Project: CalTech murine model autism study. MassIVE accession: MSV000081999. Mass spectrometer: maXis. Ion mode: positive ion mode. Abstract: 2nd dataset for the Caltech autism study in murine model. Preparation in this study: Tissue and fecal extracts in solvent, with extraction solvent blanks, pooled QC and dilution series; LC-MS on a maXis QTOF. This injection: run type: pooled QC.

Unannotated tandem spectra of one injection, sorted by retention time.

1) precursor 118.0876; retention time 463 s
116.9720  241; 117.0696  57; 117.9625  132; 118.0879  999; 118.1255  68

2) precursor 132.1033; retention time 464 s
86.0981  397; 87.1013  54; 109.0174  87; 111.0199  141; 121.0416  105; 132.1031  999

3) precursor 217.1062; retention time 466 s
92.9046  36; 133.9301  117; 134.9266  78; 151.9443  57; 153.9335  72; 174.9594  171; 176.9458  33; 192.9206  132; 199.1586  78; 217.1067  999

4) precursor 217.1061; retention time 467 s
133.9324  66; 157.1015  50; 170.9507  96; 174.9582  112; 177.9595  117; 198.1537  66; 198.9116  50; 217.1043  999

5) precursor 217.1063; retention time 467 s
151.9427  99; 157.0869  87; 176.9619  103; 177.0201  124; 205.9374  120; 210.9193  74; 217.1065  999

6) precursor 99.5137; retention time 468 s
88.0244  818; 91.0064  999; 97.0122  908; 97.0726  605

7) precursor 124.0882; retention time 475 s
79.0535  78; 83.0609  153; 106.0307  65; 116.9754  238; 124.0891  999

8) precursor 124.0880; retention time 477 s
112.0144  72; 112.9141  55; 116.9749  57; 124.0886  999

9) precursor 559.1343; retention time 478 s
145.0515  82; 223.0701  148; 226.0382  94; 357.0344  84; 357.0681  84; 359.0395  107; 373.0937  140; 540.9797  89; 543.3342  84; 559.1335  999

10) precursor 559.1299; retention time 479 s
167.0514  44; 223.0757  56; 251.0185  44; 269.0041  84; 270.0049  56; 299.0817  100; 373.1012  138; 375.0957  48; 470.2968  72; 559.1318  999

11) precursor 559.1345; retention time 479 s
119.0319  55; 223.0613  80; 225.0653  60; 268.9950  53; 305.0306  60; 373.0986  130; 374.1003  69; 376.0921  60; 540.4912  59; 559.1346  999

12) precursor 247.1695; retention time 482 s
80.9489  116; 120.9572  139; 124.0873  999; 134.9815  112; 160.1141  130; 161.1083  125; 189.1233  167; 208.0285  112; 212.1528  125; 233.1642  116

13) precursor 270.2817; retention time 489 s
102.0915  102; 142.9895  141; 145.9609  136; 192.0016  122; 211.1246  141; 222.1543  171; 246.1658  93; 247.9160  161; 251.1680  117; 270.2802  999

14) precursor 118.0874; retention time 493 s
76.9350  36; 85.9463  56; 112.9517  42; 118.0893  999

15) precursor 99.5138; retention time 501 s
74.9369  469; 79.0002  518; 88.0072  518; 92.9391  284; 96.0095  444; 97.0115  999

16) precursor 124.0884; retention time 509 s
80.0490  75; 124.0891  999

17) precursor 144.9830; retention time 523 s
101.0714  108; 104.0507  141; 120.9386  124; 121.9662  999; 131.9626  91; 135.9709  54; 144.9854  626

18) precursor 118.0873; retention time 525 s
76.9327  54; 94.9398  123; 118.0878  999

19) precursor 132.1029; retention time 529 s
86.0976  999; 93.0023  110; 97.0126  212; 109.0196  110; 111.0220  114; 112.0182  122; 120.0279  114; 120.9655  110; 121.0245  98; 132.1039  818

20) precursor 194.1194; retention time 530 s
124.9793  52; 135.0490  303; 137.1001  80; 152.0754  151; 152.9364  128; 162.9072  133; 194.1226  999

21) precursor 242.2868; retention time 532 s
97.1025  100; 113.0307  104; 146.0974  96; 172.9736  104; 182.9167  70; 200.9761  67; 220.8745  63; 226.1902  152; 228.9305  63; 242.2851  999

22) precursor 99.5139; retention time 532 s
88.0036  672; 97.0091  999; 99.5124  100

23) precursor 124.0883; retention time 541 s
102.9601  114; 115.9683  71; 124.0884  999

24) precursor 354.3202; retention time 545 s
113.0318  187; 113.0821  169; 132.9857  181; 163.9087  212; 313.2922  449; 314.2986  412; 331.3040  999; 332.3237  175; 352.3261  150; 352.3693  206

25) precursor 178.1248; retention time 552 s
91.0509  75; 92.0572  77; 119.0490  150; 153.9357  30; 178.1243  999

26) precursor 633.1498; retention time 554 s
223.0675  78; 355.0714  51; 356.0734  71; 357.0696  163; 361.0296  52; 372.1104  54; 373.0975  113; 446.1183  65; 621.4630  50; 633.1537  999

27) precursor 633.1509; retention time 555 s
223.0596  72; 268.9926  53; 299.0712  49; 301.0678  50; 371.1132  63; 373.0992  77; 374.1096  68; 375.1047  48; 448.1238  57; 633.1507  999

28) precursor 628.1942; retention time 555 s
223.0668  447; 224.0606  224; 225.0437  230; 281.0501  210; 299.0651  251; 301.0693  290; 355.0719  388; 371.1022  999; 373.0924  353; 445.1191  300

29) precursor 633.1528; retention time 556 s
144.0876  66; 227.1108  64; 299.0612  78; 301.0604  95; 355.0648  70; 357.0730  66; 371.1007  113; 373.0968  70; 447.1352  64; 633.1511  999

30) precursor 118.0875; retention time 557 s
94.9448  50; 118.0866  999

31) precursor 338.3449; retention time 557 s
97.1033  109; 125.0948  109; 128.1103  101; 158.0229  159; 198.8741  175; 257.9069  120; 291.2526  101; 295.2224  97; 321.3104  206; 338.3433  999

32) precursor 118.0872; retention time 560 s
97.0226  133; 118.0871  999

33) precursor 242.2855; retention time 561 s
123.1243  56; 136.9533  98; 143.0807  101; 159.9669  59; 167.1350  62; 184.8948  101; 192.0311  53; 200.9738  122; 218.9794  56; 242.2869  999

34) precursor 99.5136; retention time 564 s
87.0085  276; 91.0103  340; 97.0109  999

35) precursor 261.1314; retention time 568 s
89.0616  111; 128.0605  79; 173.1096  73; 205.8588  51; 218.1310  89; 227.1563  66; 245.1530  63; 259.1115  101; 261.1301  999

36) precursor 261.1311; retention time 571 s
178.1271  311; 189.1631  189; 191.9841  233; 211.8855  178; 241.8533  278; 247.1079  289; 251.9236  278; 261.1273  999

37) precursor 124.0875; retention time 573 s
122.8607  52; 123.0559  293; 123.0932  222; 123.1165  74; 124.0549  170; 124.0871  999

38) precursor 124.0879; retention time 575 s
115.9642  38; 124.0870  999

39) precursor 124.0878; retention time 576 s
115.9658  32; 124.0885  999

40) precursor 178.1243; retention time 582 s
119.0505  252; 135.9264  48; 136.0918  64; 173.9406  61; 178.1236  999

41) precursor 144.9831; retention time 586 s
117.0761  125; 117.9603  67; 121.9434  67; 121.9669  999; 131.9603  46; 144.9851  757

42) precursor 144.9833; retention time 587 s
94.9437  94; 117.9607  185; 121.9694  999; 131.9633  254; 132.9630  49; 144.9827  672

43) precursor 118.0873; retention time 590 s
85.9460  81; 118.0869  999

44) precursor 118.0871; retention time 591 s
76.9357  79; 95.0129  59; 104.9412  82; 118.0882  999

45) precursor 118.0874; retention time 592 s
76.9347  114; 78.9882  50; 118.0875  999

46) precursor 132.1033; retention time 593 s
85.0842  142; 86.0978  999; 88.0056  111; 92.9067  53; 106.0166  151; 111.0217  142; 112.9652  142; 120.0298  200; 132.1036  440

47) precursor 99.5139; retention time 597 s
74.9346  406; 88.0061  508; 97.0081  999

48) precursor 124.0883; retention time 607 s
84.0472  36; 124.0876  999

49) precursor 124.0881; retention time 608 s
82.9443  35; 83.0622  20; 115.9661  81; 124.0886  999

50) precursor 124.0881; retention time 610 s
122.9672  30; 123.0549  118; 123.0928  330; 123.1197  30; 123.9653  27; 124.0441  49; 124.0877  999

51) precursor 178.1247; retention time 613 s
94.9016  71; 98.0997  110; 119.0500  232; 135.9146  35; 178.1243  999

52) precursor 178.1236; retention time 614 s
81.0715  101; 91.0534  87; 133.0799  55; 137.9224  59; 144.0145  111; 159.9696  76; 178.1240  999

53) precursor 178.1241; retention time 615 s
119.0495  159; 135.1080  71; 160.9651  162; 178.1249  999

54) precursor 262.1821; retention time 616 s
186.0746  90; 262.1856  999

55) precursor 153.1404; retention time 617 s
97.0628  78; 114.9047  91; 115.9642  81; 125.1104  56; 135.9271  47; 153.1420  999

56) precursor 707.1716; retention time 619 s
87.0447  65; 223.0637  146; 355.0725  83; 371.0979  87; 372.1143  94; 373.1010  98; 445.1257  69; 447.1263  123; 705.2227  87; 707.1717  999

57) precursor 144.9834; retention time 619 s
85.0417  60; 93.8705  57; 103.9567  103; 117.9580  78; 121.9656  999; 122.9707  67; 123.9695  113; 131.9623  166; 144.9857  850

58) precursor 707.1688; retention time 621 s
140.9621  84; 182.9019  87; 203.1302  96; 225.0491  122; 357.0760  89; 372.1106  105; 429.0939  77; 430.0926  87; 431.0939  84; 707.1760  999

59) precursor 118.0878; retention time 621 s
76.9352  141; 118.0875  999

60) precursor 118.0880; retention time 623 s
74.9376  68; 91.0521  50; 112.9596  77; 113.9496  38; 118.0870  999

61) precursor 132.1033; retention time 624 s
86.0983  543; 111.0217  420; 115.9616  340; 120.0281  174; 121.0221  159; 123.9576  80; 132.1038  999

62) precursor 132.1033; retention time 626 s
84.0023  218; 86.0995  470; 88.0052  148; 101.0142  129; 111.0196  440; 112.0256  158; 115.9664  153; 120.0252  406; 121.9661  94; 132.1019  999

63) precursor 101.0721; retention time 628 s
89.0058  204; 91.0118  39; 101.0727  999

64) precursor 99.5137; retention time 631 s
97.0104  433; 99.5139  999

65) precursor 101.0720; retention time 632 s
89.0036  107; 97.9876  113; 98.0060  371; 101.0720  999

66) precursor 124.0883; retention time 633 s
115.9668  37; 124.0878  999

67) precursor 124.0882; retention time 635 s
80.0508  28; 115.9664  43; 124.0884  999

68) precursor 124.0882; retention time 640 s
123.0362  34; 123.0584  68; 123.0971  178; 124.0636  26; 124.0882  999

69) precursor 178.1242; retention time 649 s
119.0501  180; 128.9562  94; 137.9241  53; 178.1251  999

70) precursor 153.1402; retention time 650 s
112.0502  40; 153.1416  999

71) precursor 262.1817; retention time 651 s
82.9460  162; 106.0489  162; 131.0031  114; 164.1116  73; 194.8701  134; 203.8749  77; 233.8984  65; 238.8823  134; 245.1523  97; 262.1822  999

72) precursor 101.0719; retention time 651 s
76.8903  144; 84.9969  158; 98.0098  140; 99.0068  140; 101.0719  999

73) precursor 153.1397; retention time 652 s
92.9043  64; 98.0602  139; 107.0581  89; 125.1077  64; 153.1406  999

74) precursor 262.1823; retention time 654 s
165.0859  135; 165.1030  135; 172.9977  122; 175.0706  81; 178.0998  63; 179.0889  112; 189.9779  94; 211.8748  104; 242.1413  76; 262.1855  999

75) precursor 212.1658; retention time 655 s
82.9581  81; 130.0880  551; 131.0917  75; 157.1044  45; 168.1412  94; 170.1948  55; 176.1577  81; 194.9817  81; 212.1684  999

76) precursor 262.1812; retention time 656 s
107.0620  90; 152.9843  103; 160.0897  100; 173.0968  103; 177.1340  71; 179.0108  106; 189.0927  87; 237.8765  74; 243.8879  141; 262.1823  999

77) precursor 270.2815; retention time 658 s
85.1015  999; 97.1019  658; 162.9115  536; 217.0110  634; 227.9648  487; 230.1557  755; 245.0602  682; 268.2621  561

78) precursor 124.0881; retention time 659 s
80.0521  27; 124.0886  999

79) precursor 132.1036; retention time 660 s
86.0976  749; 91.9649  112; 97.0096  126; 106.0192  109; 108.9474  91; 109.0186  150; 111.0245  138; 112.0183  112; 116.9769  88; 132.1029  999

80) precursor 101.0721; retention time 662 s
100.0769  87; 100.5117  106; 101.0715  999

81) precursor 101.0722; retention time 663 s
94.9426  62; 97.0116  69; 98.0084  171; 101.0721  999

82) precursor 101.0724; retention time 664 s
98.0105  314; 98.9685  54; 101.0713  999

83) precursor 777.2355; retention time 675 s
223.0640  219; 285.0106  247; 297.0881  271; 299.0617  947; 355.0719  692; 356.0712  245; 371.1012  999; 372.0953  385; 445.1211  366; 503.1091  235

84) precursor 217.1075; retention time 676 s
80.9457  72; 139.0730  100; 162.9574  75; 174.9675  78; 176.0921  66; 176.9579  169; 179.0141  54; 194.9603  57; 217.1092  999

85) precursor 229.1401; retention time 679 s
115.9802  154; 148.0861  97; 164.9739  113; 166.9074  49; 167.0647  77; 184.8912  121; 229.1428  999

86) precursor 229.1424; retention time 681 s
82.9443  74; 119.9757  95; 141.0941  95; 145.9583  107; 146.0835  153; 163.9742  161; 164.1225  116; 185.1254  78; 212.1618  83; 229.1420  999

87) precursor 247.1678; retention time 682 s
107.9668  95; 124.0894  999; 125.0829  46; 148.0900  44; 161.1010  80; 189.1101  59; 204.9755  52; 206.1434  44; 232.0715  46; 247.1685  517

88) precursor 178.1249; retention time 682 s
119.0494  283; 135.9304  51; 152.0534  69; 153.9374  69; 178.1258  999

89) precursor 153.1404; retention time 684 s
124.0858  66; 125.0862  71; 133.9334  48; 153.1406  999

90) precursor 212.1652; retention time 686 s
80.9478  155; 86.0989  143; 95.0905  143; 130.0884  999; 133.9778  105; 183.0804  143; 212.1669  658

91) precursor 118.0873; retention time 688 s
76.9349  91; 118.0873  999

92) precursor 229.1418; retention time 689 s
123.1182  85; 136.0633  88; 144.0423  79; 145.9569  144; 163.9697  100; 172.0966  97; 174.0998  76; 184.1180  67; 189.1105  88; 229.1428  999

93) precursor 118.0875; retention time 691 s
116.9658  188; 117.0103  55; 117.9603  290; 118.0860  999; 118.1227  98

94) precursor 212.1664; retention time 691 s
111.1151  151; 111.9258  110; 130.0907  951; 135.1171  151; 170.0561  77; 171.1989  246; 183.9919  180; 187.9868  107; 195.1218  84; 212.1638  999

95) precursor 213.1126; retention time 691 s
115.1306  98; 130.0622  102; 130.0901  701; 131.0221  121; 131.0940  93; 134.0668  144; 171.1951  125; 195.1354  279; 199.1056  125; 213.1153  999

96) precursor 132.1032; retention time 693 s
86.0983  999; 88.0052  132; 97.0108  149; 101.0120  202; 109.0205  136; 111.0203  343; 120.0271  268; 121.0234  252; 121.9679  178; 132.1049  623

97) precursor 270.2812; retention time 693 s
113.0919  97; 211.1307  90; 216.0636  97; 217.1984  90; 225.9761  100; 226.2534  90; 227.2565  118; 239.1980  114; 251.2131  190; 270.2822  999

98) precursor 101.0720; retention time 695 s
88.9978  40; 98.0105  103; 101.0725  999

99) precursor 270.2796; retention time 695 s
115.9655  58; 139.1463  93; 140.0039  86; 140.0676  77; 179.0684  83; 190.1216  64; 229.0963  86; 230.1440  80; 268.2615  102; 270.2814  999

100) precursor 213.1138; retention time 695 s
129.0491  150; 130.0871  999; 131.0909  137; 145.0377  114; 156.1005  96; 172.0726  201; 195.1393  105; 213.1129  588

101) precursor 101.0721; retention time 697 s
78.8968  31; 89.0010  33; 98.0108  137; 101.0719  999

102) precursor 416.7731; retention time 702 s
80.9503  999; 90.9753  204; 99.0836  122; 119.0861  100; 120.9430  152; 172.1190  92; 184.8853  92; 216.9290  159; 235.9037  115; 415.2071  104

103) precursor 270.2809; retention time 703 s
80.9465  91; 111.0649  108; 118.0747  118; 125.1341  108; 154.1277  101; 184.8888  78; 189.1205  105; 197.0929  88; 211.0960  122; 270.2830  999

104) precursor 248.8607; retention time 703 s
82.9452  82; 90.9778  58; 124.0869  999; 134.0579  69; 161.0953  58; 166.1039  84; 189.1189  69; 193.0856  84; 237.0849  82; 247.1754  116

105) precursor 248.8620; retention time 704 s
80.9483  180; 82.9443  65; 124.0882  999; 125.0931  296; 148.0895  220; 162.9101  47; 165.1150  97; 187.9604  47; 208.1079  63; 247.1715  92

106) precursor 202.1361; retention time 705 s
97.0691  101; 120.0586  999; 122.0603  87; 142.0846  125; 158.0892  111; 162.9084  125; 164.0011  106; 175.1191  150; 196.9748  130; 202.1352  410

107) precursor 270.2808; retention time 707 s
90.0558  73; 90.9758  78; 135.0101  78; 138.0873  66; 172.0986  94; 185.0832  81; 210.0928  83; 232.9435  89; 268.2638  124; 270.2812  999

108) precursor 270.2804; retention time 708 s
82.9459  82; 125.1314  75; 136.0528  119; 144.1043  75; 157.0997  112; 184.8986  129; 197.0760  85; 207.9894  109; 268.2731  133; 270.2818  999

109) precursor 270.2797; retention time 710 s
80.9495  39; 101.0709  52; 135.0030  66; 139.1501  30; 186.9448  44; 188.8949  56; 229.1505  32; 237.1501  32; 268.2628  39; 270.2812  999

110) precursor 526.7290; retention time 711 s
174.0112  113; 190.9008  999; 193.0466  117; 208.9123  165; 232.9306  113; 245.0849  113; 331.1707  113; 337.8647  122; 450.9252  113; 524.7970  117

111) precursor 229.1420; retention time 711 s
118.9654  327; 124.0931  635; 142.9911  526; 145.9518  454; 163.9692  418; 165.9694  309; 168.0898  218; 186.9788  999; 204.9994  490; 206.0069  472

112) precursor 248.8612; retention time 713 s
80.9489  411; 82.9447  122; 124.0891  999; 125.0928  89; 149.0872  80; 155.0884  94; 155.1076  83; 165.1103  80; 230.0417  105; 247.1713  444

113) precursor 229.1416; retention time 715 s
85.1027  75; 128.9554  89; 163.0033  92; 168.0715  58; 175.1436  70; 181.9755  61; 184.8854  159; 186.9809  145; 212.1299  120; 229.1430  999

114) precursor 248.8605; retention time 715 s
80.9533  62; 124.0901  999; 125.0884  112; 166.1169  81; 189.1317  107; 191.0319  41; 199.9844  67; 247.1642  72

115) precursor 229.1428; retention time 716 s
109.1017  59; 128.9658  71; 145.9554  96; 148.0900  57; 163.9650  92; 172.0871  67; 181.9677  55; 184.8699  65; 186.9906  59; 229.1443  999

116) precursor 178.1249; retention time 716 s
101.0918  115; 109.0793  40; 110.0856  83; 120.0839  76; 133.9730  87; 149.0640  87; 153.9360  234; 161.0703  76; 161.1151  115; 178.1239  999

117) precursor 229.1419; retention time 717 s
80.9519  174; 114.9800  103; 132.0641  162; 145.9544  154; 148.0860  99; 149.0698  103; 163.9706  142; 211.1279  450; 213.8277  99; 229.1387  999

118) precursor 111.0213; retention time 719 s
88.0053  999; 97.0106  318; 100.0119  424; 103.1054  327; 106.0120  592; 111.0239  362
